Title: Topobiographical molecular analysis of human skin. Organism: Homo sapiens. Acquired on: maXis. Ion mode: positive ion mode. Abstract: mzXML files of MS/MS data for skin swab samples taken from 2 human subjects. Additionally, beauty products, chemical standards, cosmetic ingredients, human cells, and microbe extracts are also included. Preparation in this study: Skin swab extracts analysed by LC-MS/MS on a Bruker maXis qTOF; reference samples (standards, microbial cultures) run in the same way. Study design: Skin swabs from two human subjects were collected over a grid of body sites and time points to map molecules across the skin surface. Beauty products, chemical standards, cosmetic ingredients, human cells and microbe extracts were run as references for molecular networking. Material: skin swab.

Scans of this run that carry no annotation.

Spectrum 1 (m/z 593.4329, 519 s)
strong (>30%): 111.043 447.396 591.428 199.132 221.140 384.331 590.425 408.366 590.409 140.067 161.094 173.148 160.124 163.050 175.148 257.237 171.137 199.112 554.309 586.909 163.073 293.063 305.165 387.224 590.914 161.116 211.153 276.904 311.288 445.363 467.306 111.119 229.119 307.170 457.337 521.410

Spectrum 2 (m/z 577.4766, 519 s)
strong (>30%): 568.934 569.434
medium (5-30%): 173.154 569.939 115.112 571.412 231.196 269.717 571.913 298.742 117.092 570.439 570.944 270.219 243.173 233.174 175.133 289.238 272.197 572.917 301.218 174.156 357.285
weak (<5%): 241.200 327.762 231.161 330.237 299.244 157.125 429.290 328.772

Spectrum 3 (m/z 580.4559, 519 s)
strong (>30%): 577.950 577.447 569.437 568.933 578.452 569.938
medium (5-30%): 571.413 231.195 115.112 173.154 578.953 233.175 117.091 269.721 571.912 298.737 301.222 572.417 174.156 388.278 270.222 570.439 214.156 272.701 289.232 429.285 175.134 243.179 272.200
weak (<5%): 385.807

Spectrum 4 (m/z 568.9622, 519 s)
strong (>30%): 173.153 231.195 269.721 117.091 233.174 115.112
medium (5-30%): 241.202 298.740 243.181 270.219 174.160 214.154 291.220 327.758 539.898 483.368 480.387 552.482 330.232 234.175 482.372 309.224 328.281 467.388 278.716 289.240 540.423 299.242 359.244 301.221 307.246 356.783 550.996 131.109

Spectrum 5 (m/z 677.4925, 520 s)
strong (>30%): 365.133 675.444 640.478 337.104 339.326 663.469 675.498 484.364 109.099 674.507 355.207 468.372 340.690 470.725 638.479 101.099 311.290 388.783 177.129 234.145 108.082 125.094 281.248 338.236 381.223 171.103 227.122 674.390 197.114 399.205 511.349 119.082 213.115 228.130 361.250 469.366

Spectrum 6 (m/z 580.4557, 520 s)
strong (>30%): 577.446 577.949 569.434 578.451 568.936
medium (5-30%): 173.154 571.412 569.938 115.111 571.913 231.194 269.718 117.091 233.175 272.198 572.417 298.740 214.155 174.157 175.131 578.951 570.439 241.199 289.240 328.265 270.221
weak (<5%): 301.217 369.257 347.279 299.244 429.282 243.175 327.762 118.095

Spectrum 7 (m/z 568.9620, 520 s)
strong (>30%): 173.153 231.195 269.720 233.174 214.154 298.740 115.112 175.132 289.238
medium (5-30%): 347.279 272.197 405.322 117.090 174.157 270.220 327.765 299.244 463.363 406.320 415.318 359.265 183.066 328.264 241.198 234.180 359.764 541.392 301.220 383.315 255.158 159.134 315.187 319.252 349.261 464.362 367.274

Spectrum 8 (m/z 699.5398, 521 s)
strong (>30%): 415.233 397.224 227.127 681.497 511.400 682.493
medium (5-30%): 125.095 512.400 337.105 683.482 398.222 416.240 105.034 400.241 228.130 97.102 171.102 233.750 341.303 131.106 145.109 153.095 111.083 229.138 255.226 493.382 539.349 680.615 233.073 275.272 285.304 299.060 302.241 518.373 616.366 665.436

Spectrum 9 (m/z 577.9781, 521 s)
strong (>30%): 568.935 569.435 173.153 115.111 571.411
medium (5-30%): 569.939 298.740 231.194 233.173 269.718 571.913 117.092 327.761 570.438 175.131 572.416 214.156 272.196 174.155 289.238 405.317 356.781 243.174 301.218
weak (<5%): 291.216 463.364 241.200 572.914 261.204 270.719

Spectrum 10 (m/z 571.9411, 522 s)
strong (>30%): 173.154 569.438 115.112 569.941 568.932 231.195 272.198 269.721 301.217 214.154
medium (5-30%): 233.174 117.091 347.276 243.176 241.197 289.238 174.155 298.743 327.761 251.188 270.220 357.287 175.131 232.197 311.218 299.242 270.720 552.504 234.177 452.854 483.362 301.721 369.256

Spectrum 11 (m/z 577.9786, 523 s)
strong (>30%): 568.935 569.436 173.153 569.937
medium (5-30%): 571.411 269.719 117.091 571.914 115.112 298.741 330.236 231.196 233.174 356.778 327.761 270.221 570.433 289.238 175.132 251.185 214.155 301.217 347.278
weak (<5%): 272.199 572.416 243.177 299.241 576.438

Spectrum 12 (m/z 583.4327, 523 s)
strong (>30%): 580.427 579.927 580.930
medium (5-30%): 581.431 173.153 243.177 571.913 571.411 572.416 115.111 214.156 301.218 231.192 572.917 311.220
weak (<5%): 581.924 301.724 581.372 185.133 272.196 503.354 391.260 485.342 117.090 289.239

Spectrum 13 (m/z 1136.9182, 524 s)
strong (>30%): 233.185 173.153 309.284 232.199 1134.847 1103.798 399.296 117.090 538.845 717.614 1105.549 1121.866 347.273 1133.702 1134.553

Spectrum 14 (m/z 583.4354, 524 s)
strong (>30%): 580.427 579.926 580.928
medium (5-30%): 581.430 571.913 572.416 173.154 214.156 571.416 272.199 387.279 581.898 243.175 566.508 231.197 272.700
weak (<5%): 185.134 581.919 233.184 543.384 572.917 347.272 311.223 371.245 580.518

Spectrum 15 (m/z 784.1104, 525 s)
strong (>30%): 781.096 781.595 780.592
medium (5-30%): 782.092 365.136 173.153 782.591 115.111 231.195 117.090 369.261 175.133 366.139 227.201 772.579 255.233
weak (<5%): 269.722 116.114 443.305 371.238 157.124 176.139 174.156 773.083 429.280 199.168 441.297 679.446 772.085 781.480 311.295 407.300

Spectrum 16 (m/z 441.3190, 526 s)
strong (>30%): 175.015 307.258
medium (5-30%): 301.160 315.157 439.272 200.852 131.074 338.174 137.094 193.154 175.148 439.458 180.092 259.115 392.693 395.788 203.181 380.381 127.074 177.086 189.009 309.075 423.452 193.022 176.022 299.173 439.349 423.357 399.309

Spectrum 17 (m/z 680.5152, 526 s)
strong (>30%): 663.454 439.203 383.139 327.080 664.457
medium (5-30%): 440.207 365.139 227.201 495.265 199.170 607.385 177.088 337.107 665.459 366.135 328.081 496.274 677.455 262.117 359.267 247.891 349.231 666.461 600.921 217.184 384.145 678.573 676.456 367.750 407.807 462.329 101.057 408.366 199.098 251.046 327.190

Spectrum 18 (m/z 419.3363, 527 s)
strong (>30%): 149.024 127.148
medium (5-30%): 167.033 293.173 128.149 150.026 217.156 275.164 121.028 105.036 202.131 269.869
weak (<5%): 215.115 218.155 76.969 245.026 377.324 399.280 401.215 94.063 123.898 177.087 294.174 374.187 417.395 417.184 419.334 168.048 403.381 250.900

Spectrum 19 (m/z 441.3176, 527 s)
strong (>30%): 307.268 175.016 301.154 137.135 299.175 438.308 439.395 133.099 177.165 189.162 246.223 111.112 263.245 285.260 382.396
medium (5-30%): 439.343

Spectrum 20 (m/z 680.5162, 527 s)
strong (>30%): 663.455 383.141 664.453 439.205 327.076
medium (5-30%): 495.267 665.459 365.136 607.388 440.204 608.392 261.106 496.267 227.199 366.132 384.146 337.103 441.277 677.639 252.048 328.080 243.158 377.199 662.620 251.051 307.221 307.102 342.281 231.185 112.083 204.154 225.075 283.276 326.899 339.330 383.287

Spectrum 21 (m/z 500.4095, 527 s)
strong (>30%): 175.015 315.173
medium (5-30%): 455.328 176.020 177.090 316.168 141.108 213.139 321.187 195.126 419.388 488.857 95.088 163.106 179.106 223.142 227.036 481.362 105.026 314.283 135.113 141.163 219.031 285.817 457.311 498.327 193.027 377.208 453.335 463.291 482.416
weak (<5%): 497.349

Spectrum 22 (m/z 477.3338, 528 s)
strong (>30%): 337.153 277.145 463.405 177.089 175.018 239.155 474.357 475.386 217.128 141.165 396.330 406.411 146.126
medium (5-30%): 329.698 223.057 235.178 344.846 355.159 113.072 114.089 143.102 149.021 175.108 176.020 189.091 190.088 459.323 295.201 338.155 196.994 351.171 461.375 435.360 464.415

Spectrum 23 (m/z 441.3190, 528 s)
strong (>30%): 175.016 119.082 315.157
medium (5-30%): 107.084 288.108 111.119 133.103 127.112 257.240 192.191 201.072 209.150 221.140 435.059 111.043 307.267 424.434 439.410 299.179 438.499 439.282 439.351 407.358

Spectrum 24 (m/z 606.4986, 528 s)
strong (>30%): 597.954
medium (5-30%): 600.930 227.200 269.719 604.419 569.944 603.442 302.708 326.227 364.778 477.364 535.826 539.210 589.469 107.948 119.086 598.451 599.467 175.137 214.160 485.356 107.084 156.148 521.210 530.416 122.949 429.281 601.969 141.112 283.251 290.722 298.740 365.363 482.369 604.939

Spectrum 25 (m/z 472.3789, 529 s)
strong (>30%): 175.015
medium (5-30%): 315.173 176.018 455.330 193.020 316.174 157.001 177.025
weak (<5%): 456.337 339.286 149.034 278.144 101.077 287.787 113.059 161.134 345.110 435.333 141.167

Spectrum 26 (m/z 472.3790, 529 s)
strong (>30%): 175.015
medium (5-30%): 315.173 176.019 455.329 316.180 157.004 193.025
weak (<5%): 277.146 456.335 177.113 101.057 448.936 283.189 386.126 454.400 141.163 335.190 469.302 107.966 142.161 149.022 149.063 235.102 282.814 317.170 376.347 470.379 285.069 439.413

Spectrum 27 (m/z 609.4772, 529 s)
strong (>30%): 606.968 606.467 597.954 607.469 598.455
medium (5-30%): 600.431 173.153 598.952 607.972 599.458 601.430 173.120 594.545 117.091 600.933 272.195 232.189 233.175 602.433 175.133 289.238 463.362 606.191 115.111 231.194 283.261 525.358 264.174 174.160 390.290

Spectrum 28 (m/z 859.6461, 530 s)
strong (>30%): 441.297 442.298
medium (5-30%): 495.204 115.113 315.157 563.413 857.594 123.063 214.157 382.921 225.194 340.393 349.216 443.295 227.129 269.719 270.180 722.496 843.645 177.095 310.278 330.243 384.916 163.152 388.364 418.268 781.097 843.605 856.618
weak (<5%): 287.953 327.762 365.789 622.442 786.541 802.321 807.216

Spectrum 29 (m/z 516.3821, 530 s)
strong (>30%): 477.308 177.091 178.094
medium (5-30%): 105.036 419.372 478.316 377.194 337.146 420.369 195.122 161.083 340.301 98.983 115.109 123.046 161.134 199.135 175.134 351.158 141.113 175.010 227.138 252.031 298.740 378.197 497.484 315.172 338.155 499.393
weak (<5%): 106.037 514.410 513.397 436.390 437.407 176.886

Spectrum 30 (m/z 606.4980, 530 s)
strong (>30%): 597.955 598.456 173.154 598.959
medium (5-30%): 231.196 269.719 600.432 600.934 117.091 115.111 330.236 599.470 298.740 299.247 327.763 601.930 233.173 241.202 328.263 539.436 272.197 356.781 115.076 289.238 347.279 385.800 601.437 214.158 429.283
weak (<5%): 232.201 414.783

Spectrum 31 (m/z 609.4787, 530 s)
strong (>30%): 606.970 606.469 607.471 597.952
medium (5-30%): 598.457 600.430 423.364 173.154 607.971 233.173 598.957 175.132 599.455 231.195 600.934 115.111 269.720 601.439 607.417 272.197 117.091 371.242 505.325 330.237 289.240 159.139 594.538 298.740 425.381 243.178
weak (<5%): 301.221 603.419 174.156 234.179

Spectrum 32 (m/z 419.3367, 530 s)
strong (>30%): 149.024
medium (5-30%): 127.149 417.189 167.034 293.170 150.026 275.159 121.031 295.255 175.019 294.188 273.171 417.314 170.044 375.195 401.373 417.370 256.202

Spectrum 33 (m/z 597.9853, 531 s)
strong (>30%): 141.113 173.154 115.111 117.091 231.196 269.721 327.760 595.438 298.739 233.175
medium (5-30%): 301.222 142.115 272.195 241.199 357.277 243.175 175.135 270.224 596.443 427.301 330.746 177.111 451.324 485.340 579.412 299.747 319.745 361.252 244.171 270.719 451.250 463.355 474.363 177.150 234.180 348.284

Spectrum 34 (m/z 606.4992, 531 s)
strong (>30%): 597.955 598.456
medium (5-30%): 598.959 173.153 115.112 600.436 117.091 231.195 269.720 298.738 599.454 600.940 601.435 175.133 289.237 233.176 327.758 299.243 356.778 301.216 359.258 116.112 270.221 405.323 272.197
weak (<5%): 365.784 423.358 328.261

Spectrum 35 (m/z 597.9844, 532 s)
strong (>30%): 173.154 141.115 115.111 233.175 269.717 301.218 231.196 117.091 298.743
medium (5-30%): 175.134 214.152 595.433 289.232 327.758 291.214 272.198 347.279 299.245 243.178 112.088 357.281 241.199 159.130 270.220 543.390 485.344 174.155 232.197 405.317 455.329 295.195 429.273 142.114 175.015 560.486

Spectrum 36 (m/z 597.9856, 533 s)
strong (>30%): 173.153 115.112 231.195 141.113 269.720 233.174
medium (5-30%): 298.738 175.133 117.091 327.764 243.176 241.198 214.157 289.235 301.217 299.241 405.324 595.432 272.698 291.214 112.086 270.226 328.759 463.356 511.882 118.092 347.278 272.195 309.230 356.784 330.238 385.799 174.160 290.243 301.715 561.517

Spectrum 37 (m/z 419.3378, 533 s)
strong (>30%): 149.023
medium (5-30%): 127.149 150.025 167.031 293.170 121.030 255.213 273.211 417.330 128.148 149.136 129.054 276.173 275.171
weak (<5%): 151.033 419.334

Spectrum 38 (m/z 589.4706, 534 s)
strong (>30%): 173.154 115.110 117.094 233.175 291.217
medium (5-30%): 227.203 175.133 292.218 231.196 587.082 174.156 586.935 587.412 295.227 465.350 349.252 95.088 118.097 421.952 587.921 587.322 262.199 301.212 305.149 407.300 255.231 551.478 241.229 272.206 289.179 305.888 483.343 203.164 342.244

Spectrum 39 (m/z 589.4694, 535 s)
strong (>30%): 173.153 233.175 175.131 115.111 231.194 117.092
medium (5-30%): 587.417 349.256 587.919 586.451 291.217 407.302 586.916 587.317 441.287 174.154 289.242 587.492 335.874 292.219 465.342 586.392 159.137 255.237 290.222 203.164 587.739 234.175 582.408 586.124 235.185 504.426

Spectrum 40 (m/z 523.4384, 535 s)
strong (>30%): 521.215 243.100
medium (5-30%): 383.254 441.295 117.089 521.378 186.129 384.258 231.187 508.875 442.305 520.398 129.102 244.108 263.180 133.088 191.114 256.266 298.346 205.141 255.267 441.361 442.375 479.314 107.053 145.123 227.030 297.336 429.368
weak (<5%): 505.448 480.330
